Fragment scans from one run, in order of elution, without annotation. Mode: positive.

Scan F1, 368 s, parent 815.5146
strong (>30%): 815.513
medium (5-30%): 813.495
weak (<5%): 133.084 215.125 292.234 321.247 729.398 811.504 811.559 812.562

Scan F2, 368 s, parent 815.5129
strong (>30%): 815.512
weak (<5%): 177.114 243.115 287.145 463.242 729.402 730.406 811.555 812.557 813.500

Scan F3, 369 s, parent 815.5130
strong (>30%): 815.513
weak (<5%): 89.061 287.152 729.404 730.411 811.479 811.566 812.002 812.560 813.487

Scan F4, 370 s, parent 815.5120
strong (>30%): 815.513
weak (<5%): 133.084 199.093 287.146 463.257 551.300 729.406 730.404 811.560 812.558

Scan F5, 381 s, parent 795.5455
strong (>30%): 795.545
weak (<5%): 791.592 792.598 793.534

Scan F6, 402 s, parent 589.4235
strong (>30%): 589.427
medium (5-30%): 409.347
weak (<5%): 89.061 133.087 308.272 406.263 410.350 411.334 483.292 587.396

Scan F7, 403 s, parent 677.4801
strong (>30%): 677.480
weak (<5%): 89.061 177.109 184.074 199.131 225.154 227.126 497.409 674.443 675.449

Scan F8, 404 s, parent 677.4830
strong (>30%): 677.481
weak (<5%): 184.073 199.133 274.179 307.266 635.399 674.439 674.476 675.402 675.470

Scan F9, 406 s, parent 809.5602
strong (>30%): 809.562
weak (<5%): 133.086 323.257 379.207 805.487 805.615 805.994 806.491 806.517 807.464

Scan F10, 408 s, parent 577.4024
strong (>30%): 575.413
medium (5-30%): 397.347

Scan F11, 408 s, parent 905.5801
strong (>30%): 905.580
medium (5-30%): 902.575 903.579
weak (<5%): 133.085 326.302 397.341 625.340 901.519 901.592 903.527

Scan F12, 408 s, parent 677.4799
strong (>30%): 677.480
weak (<5%): 177.115 308.266 309.279 673.900 674.412 674.475 674.531 675.413 675.452

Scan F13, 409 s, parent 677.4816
strong (>30%): 677.481
weak (<5%): 133.088 177.114 184.072 215.129 673.418 673.912 674.396 674.422 675.403

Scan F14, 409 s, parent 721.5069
strong (>30%): 721.508
weak (<5%): 283.264 717.452 717.945 718.444 718.492 719.407 719.458 719.508 719.939

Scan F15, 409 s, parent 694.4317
strong (>30%): 283.262 691.495 692.497 694.432
medium (5-30%): 133.086 177.113 270.317 284.264 309.274 691.951

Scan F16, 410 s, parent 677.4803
strong (>30%): 677.481
weak (<5%): 133.086 184.076 309.280 673.420 673.919 674.433 675.398 675.438 675.911

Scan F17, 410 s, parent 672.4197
strong (>30%): 283.262 672.418
medium (5-30%): 89.059 133.083 177.105 284.267 309.280 655.489 669.931 670.419

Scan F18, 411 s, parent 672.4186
strong (>30%): 283.263 672.417
medium (5-30%): 89.057 133.084 284.266 669.412 669.937 670.425
weak (<5%): 323.258 661.932

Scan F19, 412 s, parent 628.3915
strong (>30%): 283.263 628.391
medium (5-30%): 89.058 133.088 284.262 309.276 611.483 625.387 626.417
weak (<5%): 617.407

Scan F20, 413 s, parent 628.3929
strong (>30%): 283.263 628.391
medium (5-30%): 89.062 133.085 177.110 284.266 617.905 625.383 625.882 626.386

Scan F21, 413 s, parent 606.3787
strong (>30%): 283.263 603.439 606.375
medium (5-30%): 89.061 133.087 177.111 284.264 309.282 603.870 604.450

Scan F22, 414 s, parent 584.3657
strong (>30%): 283.263 584.363
medium (5-30%): 89.060 133.085 177.112 284.265 309.274 581.357 581.857 582.360

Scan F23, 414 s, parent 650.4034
strong (>30%): 283.262 647.468 650.403
medium (5-30%): 133.087 184.070 284.269 309.279 639.917 647.904 648.443

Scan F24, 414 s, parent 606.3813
strong (>30%): 283.263 603.441 606.377
medium (5-30%): 89.060 133.084 284.270 309.279 603.373 604.381 604.445

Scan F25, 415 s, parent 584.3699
strong (>30%): 283.263 584.363
medium (5-30%): 89.060 133.085 177.114 284.266 309.280 581.355 581.854 582.353

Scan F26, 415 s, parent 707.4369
strong (>30%): 707.438
medium (5-30%): 89.060 133.084 283.262 309.279 310.283 696.449 704.432 704.950 705.469

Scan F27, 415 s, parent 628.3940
strong (>30%): 283.264 628.392
medium (5-30%): 89.061 133.087 177.111 284.265 309.278 625.380 625.892 626.380

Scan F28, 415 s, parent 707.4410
strong (>30%): 309.280 707.437
medium (5-30%): 133.086 310.281 704.947 705.468
weak (<5%): 89.058 696.445 696.947 705.919

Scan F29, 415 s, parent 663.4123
strong (>30%): 309.280 663.409
medium (5-30%): 89.061 133.085 184.072 283.264 310.281 660.913 661.406 661.444

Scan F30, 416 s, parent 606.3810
strong (>30%): 283.262 603.440 606.376
medium (5-30%): 89.060 133.085 284.265 309.280 603.369 603.870 604.442
